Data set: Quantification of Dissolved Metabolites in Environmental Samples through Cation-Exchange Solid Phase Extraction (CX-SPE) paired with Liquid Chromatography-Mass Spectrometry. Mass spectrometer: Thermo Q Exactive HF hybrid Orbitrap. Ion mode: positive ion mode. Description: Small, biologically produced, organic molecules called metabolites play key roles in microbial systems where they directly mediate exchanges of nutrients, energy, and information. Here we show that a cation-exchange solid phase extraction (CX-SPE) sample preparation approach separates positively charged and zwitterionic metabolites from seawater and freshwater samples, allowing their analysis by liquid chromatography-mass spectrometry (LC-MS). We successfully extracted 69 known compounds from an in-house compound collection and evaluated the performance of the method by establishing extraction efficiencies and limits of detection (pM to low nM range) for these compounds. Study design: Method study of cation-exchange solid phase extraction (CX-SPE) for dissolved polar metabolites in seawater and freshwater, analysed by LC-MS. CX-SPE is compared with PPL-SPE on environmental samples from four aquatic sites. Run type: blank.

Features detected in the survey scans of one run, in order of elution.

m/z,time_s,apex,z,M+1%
224.100,1212,1.2e4,-,-
202.933,1213,3.2e4,-,-
88.059,1214,1.2e4,-,-
442.274,1215,1.5e4,-,-
127.062,1215,1.2e4,-,-
416.373,1216,1.4e4,-,-
314.017,1216,1.3e4,-,-
113.046,1217,1.3e4,-,-
252.928,1219,1.6e4,-,-
180.102,1219,1.3e4,-,-
80.948,1220,6.1e4,-,-
85.051,1221,1.2e4,-,-
130.958,1224,2.5e4,-,-
358.919,1225,1.3e4,-,-
181.122,1225,1.2e4,-,-
105.045,1226,3.0e4,-,-
239.923,1226,1.3e4,-,-
393.291,1227,1.2e4,-,-
444.851,1227,1.2e4,-,-
128.071,1228,1.4e4,-,-
73.065,1229,1.3e4,-,-
140.107,1229,1.2e4,-,-
374.857,1230,1.3e4,-,-
162.929,1231,4.6e4,-,-
157.028,1231,2.4e4,-,-
273.146,1231,1.3e4,-,-
226.122,1231,1.2e4,-,-
270.894,1232,1.5e4,-,-
412.816,1232,1.3e4,-,-
242.907,1233,1.3e4,-,-
474.268,1233,1.3e4,-,-
114.055,1233,1.2e4,-,-
121.966,1234,1.8e4,-,-
156.102,1234,1.2e4,-,-
240.918,1235,2.7e4,-,-
208.939,1235,2.3e4,-,-
179.064,1235,1.3e4,-,-
188.909,1235,1.3e4,-,-
97.051,1236,1.3e4,-,-
98.060,1237,1.9e4,-,-
444.851,1237,1.2e4,-,-
141.102,1238,1.2e4,-,-
299.258,1240,1.3e4,-,-
85.051,1241,1.3e4,-,-
230.140,1241,1.2e4,-,-
89.060,1242,1.3e4,-,-
160.901,1243,1.4e4,-,-
101.079,1243,1.3e4,-,-
203.956,1245,2.9e4,-,-
155.107,1246,1.4e4,-,-
169.122,1246,1.2e4,-,-
123.041,1247,2.6e4,-,-
412.816,1247,1.2e4,-,-
290.884,1250,3.0e4,-,-
294.874,1250,1.9e4,-,-
212.936,1250,1.6e4,-,-
102.013,1250,1.2e4,-,-
548.865,1251,1.6e4,-,-
226.904,1253,4.3e4,-,-
220.925,1253,1.7e4,-,-
102.034,1253,1.5e4,-,-
444.851,1253,1.2e4,-,-
102.075,1254,1.3e4,-,-
120.941,1257,1.7e4,-,-
296.918,1259,5.9e4,-,-
146.926,1260,2.4e4,-,-
197.017,1262,1.6e4,-,-
180.044,1263,6.7e4,-,-
209.013,1264,1.5e4,-,-
96.958,1266,3.1e4,-,-
102.013,1266,1.2e4,-,-
136.950,1267,2.2e4,-,-
164.067,1267,1.6e4,-,-
404.859,1267,1.4e4,-,-
270.909,1269,2.2e4,-,-
180.982,1269,1.7e4,-,-
126.970,1269,1.2e4,-,-
178.986,1270,3.6e4,-,-
526.884,1270,2.5e4,-,-
374.903,1270,2.2e4,-,-
210.930,1270,2.0e4,-,-
340.041,1270,1.5e4,-,-
239.149,1270,1.4e4,-,-
358.919,1270,1.3e4,-,-
444.851,1270,1.2e4,-,-
115.964,1271,2.3e4,-,-
198.001,1271,2.3e4,-,-
141.983,1271,1.9e4,-,-
222.950,1271,1.8e4,-,-
143.154,1271,1.4e4,-,-
207.018,1272,3.1e4,-,-
214.984,1272,2.5e4,-,-
232.912,1272,2.3e4,-,-
297.960,1272,1.3e4,-,-
230.916,1273,6.0e4,-,-
292.876,1273,5.3e4,-,-
139.988,1273,5.1e4,-,-
299.258,1273,1.2e4,-,-
318.900,1274,6.0e4,-,-
464.883,1274,2.2e4,-,-
486.865,1274,2.1e4,-,-
226.122,1274,1.4e4,-,-
70.041,1274,1.3e4,-,-
208.934,1275,4.3e4,-,-
158.986,1275,1.6e4,-,-
193.002,1277,3.7e4,-,-
164.971,1277,2.0e4,-,-
399.891,1277,1.5e4,-,-
452.881,1277,1.4e4,-,-
85.051,1277,1.3e4,-,-
366.874,1277,1.3e4,-,-
152.047,1278,1.3e4,-,-
375.937,1278,1.2e4,-,-
227.175,1279,2.2e4,-,-
194.997,1280,1.6e4,-,-
167.154,1280,1.3e4,-,-
322.867,1280,1.2e4,-,-
380.900,1281,3.0e4,-,-
120.024,1281,2.6e4,-,-
186.952,1281,2.3e4,-,-
102.034,1281,1.5e4,-,-
102.013,1281,1.2e4,-,-
376.849,1282,3.7e4,-,-
244.906,1282,2.5e4,-,-
200.968,1282,2.0e4,-,-
221.017,1282,1.5e4,-,-
171.102,1282,1.4e4,-,-
268.893,1283,4.5e4,-,-
105.045,1283,2.8e4,-,-
238.889,1283,1.7e4,-,-
416.842,1283,1.6e4,-,-
438.846,1283,1.3e4,-,-
242.907,1283,1.3e4,-,-
250.892,1284,5.3e4,-,-
161.050,1284,3.9e4,-,-
142.948,1284,2.8e4,-,-
326.851,1284,2.0e4,-,-
356.856,1284,1.9e4,-,-
228.902,1284,1.4e4,-,-
198.124,1284,1.2e4,-,-
186.912,1285,4.9e4,-,-
139.123,1285,4.8e4,-,-
119.040,1285,2.9e4,-,-
353.936,1285,1.2e4,-,-
380.875,1286,3.6e4,-,-
273.146,1286,1.4e4,-,-
402.883,1287,4.0e4,-,-
446.846,1287,2.5e4,-,-
304.860,1287,1.7e4,-,-
340.042,1287,1.3e4,-,-
103.956,1288,1.7e4,-,-
164.930,1289,3.8e4,-,-
184.920,1289,3.5e4,-,-
332.869,1289,2.6e4,-,-
308.886,1289,2.3e4,-,-
374.857,1289,1.6e4,-,-
458.025,1289,1.5e4,-,-
144.934,1289,1.3e4,-,-
212.936,1290,1.6e4,-,-
150.103,1292,6.4e4,-,-
